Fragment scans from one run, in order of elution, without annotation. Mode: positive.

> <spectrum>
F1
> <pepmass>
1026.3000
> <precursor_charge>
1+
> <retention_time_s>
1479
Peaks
Masse 266.999 Int. 208
Masse 281.008 Int. 338
Masse 341.165 Int. 500
Masse 355.075 Int. 999
Masse 415.121 Int. 601
Masse 429.111 Int. 736
Masse 475.303 Int. 229
Masse 489.278 Int. 292
Masse 503.228 Int. 327
Masse 922.117 Int. 189
Masse 941.502 Int. 288
Masse 965.935 Int. 345
Masse 1000.467 Int. 200
Masse 1008.971 Int. 213

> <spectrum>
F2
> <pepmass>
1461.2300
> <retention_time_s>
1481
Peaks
Masse 766.458 Int. 273
Masse 1009.382 Int. 252
Masse 1101.073 Int. 274
Masse 1250.102 Int. 445
Masse 1271.974 Int. 310
Masse 1299.548 Int. 377
Masse 1323.774 Int. 688
Masse 1338.385 Int. 482
Masse 1353.967 Int. 537
Masse 1376.223 Int. 353
Masse 1411.273 Int. 363
Masse 1425.215 Int. 312
Masse 1426.444 Int. 999
Masse 1450.293 Int. 295

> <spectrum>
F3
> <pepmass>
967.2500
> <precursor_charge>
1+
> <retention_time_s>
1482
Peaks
Masse 711.636 Int. 86
Masse 811.861 Int. 129
Masse 837.733 Int. 109
Masse 879.016 Int. 86
Masse 906.382 Int. 117
Masse 907.278 Int. 316
Masse 908.083 Int. 116
Masse 909.322 Int. 240
Masse 932.104 Int. 175
Masse 933.643 Int. 117
Masse 934.409 Int. 185
Masse 947.735 Int. 146
Masse 948.691 Int. 999
Masse 949.898 Int. 958

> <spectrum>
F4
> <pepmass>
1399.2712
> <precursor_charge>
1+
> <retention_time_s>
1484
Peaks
Masse 1101.262 Int. 41
Masse 1175.225 Int. 64
Masse 1188.309 Int. 65
Masse 1189.329 Int. 163
Masse 1262.426 Int. 39
Masse 1263.342 Int. 116
Masse 1275.746 Int. 73
Masse 1277.134 Int. 999
Masse 1292.178 Int. 53
Masse 1293.228 Int. 185
Masse 1351.258 Int. 179
Masse 1365.277 Int. 113
Masse 1367.236 Int. 59
Masse 1383.420 Int. 33

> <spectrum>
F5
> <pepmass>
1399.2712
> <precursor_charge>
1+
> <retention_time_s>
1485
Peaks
Masse 1100.204 Int. 80
Masse 1187.452 Int. 94
Masse 1188.283 Int. 226
Masse 1261.096 Int. 61
Masse 1262.129 Int. 141
Masse 1275.399 Int. 299
Masse 1276.225 Int. 999
Masse 1291.479 Int. 80
Masse 1292.135 Int. 236
Masse 1349.700 Int. 77
Masse 1350.361 Int. 146
Masse 1364.210 Int. 145
Masse 1381.178 Int. 73
Masse 1382.297 Int. 74

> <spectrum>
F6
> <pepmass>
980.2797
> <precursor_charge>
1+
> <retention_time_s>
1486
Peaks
Masse 147.066 Int. 159
Masse 149.045 Int. 707
Masse 221.085 Int. 910
Masse 225.044 Int. 566
Masse 239.096 Int. 329
Masse 281.052 Int. 931
Masse 285.011 Int. 361
Masse 299.063 Int. 815
Masse 341.019 Int. 845
Masse 344.978 Int. 183
Masse 355.071 Int. 999
Masse 359.030 Int. 788
Masse 415.038 Int. 459
Masse 429.089 Int. 253

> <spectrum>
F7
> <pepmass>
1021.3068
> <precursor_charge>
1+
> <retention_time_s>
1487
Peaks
Masse 663.772 Int. 386
Masse 664.793 Int. 999
Masse 707.413 Int. 438
Masse 779.531 Int. 438
Masse 859.726 Int. 408
Masse 931.628 Int. 446
Masse 960.936 Int. 654
Masse 964.766 Int. 491
Masse 978.891 Int. 474
Masse 984.053 Int. 422
Masse 987.538 Int. 398
Masse 995.108 Int. 664
Masse 1004.918 Int. 907
Masse 1012.966 Int. 464

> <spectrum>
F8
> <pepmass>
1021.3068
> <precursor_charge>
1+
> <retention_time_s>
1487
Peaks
Masse 391.171 Int. 196
Masse 429.460 Int. 281
Masse 626.415 Int. 189
Masse 663.744 Int. 918
Masse 703.461 Int. 231
Masse 716.486 Int. 292
Masse 878.169 Int. 198
Masse 935.940 Int. 289
Masse 939.448 Int. 274
Masse 945.037 Int. 260
Masse 946.973 Int. 227
Masse 961.205 Int. 999
Masse 985.744 Int. 363
Masse 1003.155 Int. 575

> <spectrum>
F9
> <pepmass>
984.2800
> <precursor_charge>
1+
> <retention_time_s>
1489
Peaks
Masse 149.045 Int. 999
Masse 221.085 Int. 893
Masse 222.085 Int. 450
Masse 225.043 Int. 614
Masse 281.052 Int. 658
Masse 282.053 Int. 534
Masse 283.048 Int. 652
Masse 299.063 Int. 666
Masse 301.060 Int. 480
Masse 342.016 Int. 484
Masse 343.013 Int. 499
Masse 355.071 Int. 545
Masse 357.070 Int. 523
Masse 361.028 Int. 518

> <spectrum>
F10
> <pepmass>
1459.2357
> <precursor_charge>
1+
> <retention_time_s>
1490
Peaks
Masse 573.720 Int. 244
Masse 743.707 Int. 351
Masse 1160.285 Int. 237
Masse 1248.257 Int. 232
Masse 1249.231 Int. 271
Masse 1298.037 Int. 379
Masse 1331.711 Int. 216
Masse 1370.448 Int. 213
Masse 1372.200 Int. 543
Masse 1391.913 Int. 213
Masse 1400.231 Int. 999
Masse 1412.868 Int. 223
Masse 1441.632 Int. 770
Masse 1442.403 Int. 407

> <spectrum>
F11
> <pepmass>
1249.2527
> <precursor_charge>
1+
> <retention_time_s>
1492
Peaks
Masse 967.209 Int. 31
Masse 1040.060 Int. 24
Masse 1041.313 Int. 96
Masse 1054.363 Int. 29
Masse 1055.262 Int. 76
Masse 1128.485 Int. 75
Masse 1129.346 Int. 282
Masse 1143.359 Int. 102
Masse 1162.140 Int. 22
Masse 1215.719 Int. 36
Masse 1217.192 Int. 999
Masse 1217.968 Int. 27
Masse 1232.024 Int. 36
Masse 1233.212 Int. 232

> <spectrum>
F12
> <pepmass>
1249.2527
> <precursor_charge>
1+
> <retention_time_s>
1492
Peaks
Masse 966.245 Int. 42
Masse 1039.234 Int. 36
Masse 1040.204 Int. 74
Masse 1054.248 Int. 95
Masse 1128.097 Int. 350
Masse 1142.015 Int. 94
Masse 1161.240 Int. 20
Masse 1214.929 Int. 37
Masse 1216.198 Int. 999
Masse 1231.654 Int. 86
Masse 1232.430 Int. 191

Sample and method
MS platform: LTQ Velos ETD
Sample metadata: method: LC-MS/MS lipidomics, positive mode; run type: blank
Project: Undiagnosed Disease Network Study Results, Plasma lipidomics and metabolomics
